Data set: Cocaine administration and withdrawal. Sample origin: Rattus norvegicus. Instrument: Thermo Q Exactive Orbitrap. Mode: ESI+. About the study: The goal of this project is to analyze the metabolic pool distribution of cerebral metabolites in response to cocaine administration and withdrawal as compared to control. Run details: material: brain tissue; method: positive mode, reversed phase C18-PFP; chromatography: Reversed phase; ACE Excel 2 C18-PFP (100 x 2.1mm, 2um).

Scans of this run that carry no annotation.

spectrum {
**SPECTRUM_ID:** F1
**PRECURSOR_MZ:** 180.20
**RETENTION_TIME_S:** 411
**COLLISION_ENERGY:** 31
132.28 8%, 133.16 68%, 134.14 100%, 135.12 23%
150.94 32%, 152.06 20%, 161.15 11%, 162.06 30%
163.12 82%
}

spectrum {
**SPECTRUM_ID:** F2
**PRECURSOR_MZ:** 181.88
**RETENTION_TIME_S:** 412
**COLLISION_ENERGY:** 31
133.15 47%, 134.15 100%, 135.12 44%, 136.13 6%
149.00 26%, 154.12 6%, 163.07 10%, 164.03 14%
}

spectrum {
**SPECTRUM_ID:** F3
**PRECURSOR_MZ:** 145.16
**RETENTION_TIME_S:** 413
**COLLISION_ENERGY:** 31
85.09 76%, 86.13 5%, 99.08 22%, 103.16 4%
127.02 100%
}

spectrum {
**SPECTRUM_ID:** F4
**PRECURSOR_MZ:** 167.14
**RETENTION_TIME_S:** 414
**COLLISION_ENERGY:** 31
107.09 19%, 120.15 55%, 121.14 80%, 123.16 24%
135.05 19%, 138.11 22%, 139.11 42%, 148.11 15%
149.05 100%, 150.05 19%
}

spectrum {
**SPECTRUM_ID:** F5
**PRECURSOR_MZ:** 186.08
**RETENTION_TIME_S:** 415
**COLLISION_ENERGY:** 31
110.21 59%, 123.13 20%, 139.10 20%, 140.11 11%
142.82 19%, 157.03 24%, 167.08 79%, 168.22 52%
169.05 100%, 170.00 60%
}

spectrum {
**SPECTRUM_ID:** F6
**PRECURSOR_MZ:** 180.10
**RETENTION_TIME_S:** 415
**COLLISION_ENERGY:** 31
132.24 10%, 133.14 64%, 134.15 75%, 135.17 18%
147.00 6%, 151.04 40%, 152.10 21%, 161.13 14%
162.07 38%, 163.15 100%
}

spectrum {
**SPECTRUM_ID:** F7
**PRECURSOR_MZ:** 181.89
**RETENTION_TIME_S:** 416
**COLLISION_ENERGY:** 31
133.15 49%, 134.13 100%, 135.14 41%, 136.17 6%
148.96 13%, 154.05 7%, 163.05 11%, 164.01 18%
}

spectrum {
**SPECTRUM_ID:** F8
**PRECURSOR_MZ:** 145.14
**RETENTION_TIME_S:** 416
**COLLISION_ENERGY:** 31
85.11 80%, 86.12 5%, 99.10 22%, 103.14 5%
126.14 5%, 127.04 100%
}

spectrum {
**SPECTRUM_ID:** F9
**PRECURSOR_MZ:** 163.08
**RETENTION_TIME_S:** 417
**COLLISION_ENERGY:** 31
89.09 28%, 100.94 6%, 107.08 100%, 117.08 13%
118.02 8%, 131.21 7%, 132.05 35%, 133.93 24%
145.02 17%, 145.95 17%
}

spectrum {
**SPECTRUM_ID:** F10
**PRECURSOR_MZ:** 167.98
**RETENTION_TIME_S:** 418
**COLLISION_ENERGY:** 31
107.22 10%, 121.13 26%, 122.15 13%, 123.12 12%
125.13 10%, 139.12 23%, 140.12 15%, 149.06 42%
150.00 100%, 151.14 29%
}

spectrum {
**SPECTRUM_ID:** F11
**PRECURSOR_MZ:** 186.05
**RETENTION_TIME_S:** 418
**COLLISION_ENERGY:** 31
110.12 49%, 123.25 19%, 139.12 19%, 143.16 12%
151.04 16%, 157.10 14%, 167.09 78%, 168.21 49%
169.05 100%, 170.11 77%
}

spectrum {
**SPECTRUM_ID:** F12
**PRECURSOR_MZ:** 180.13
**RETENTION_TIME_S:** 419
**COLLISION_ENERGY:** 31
132.34 10%, 133.13 64%, 134.16 69%, 135.11 21%
150.92 38%, 152.07 20%, 161.06 14%, 162.01 39%
163.16 100%, 165.23 4%
}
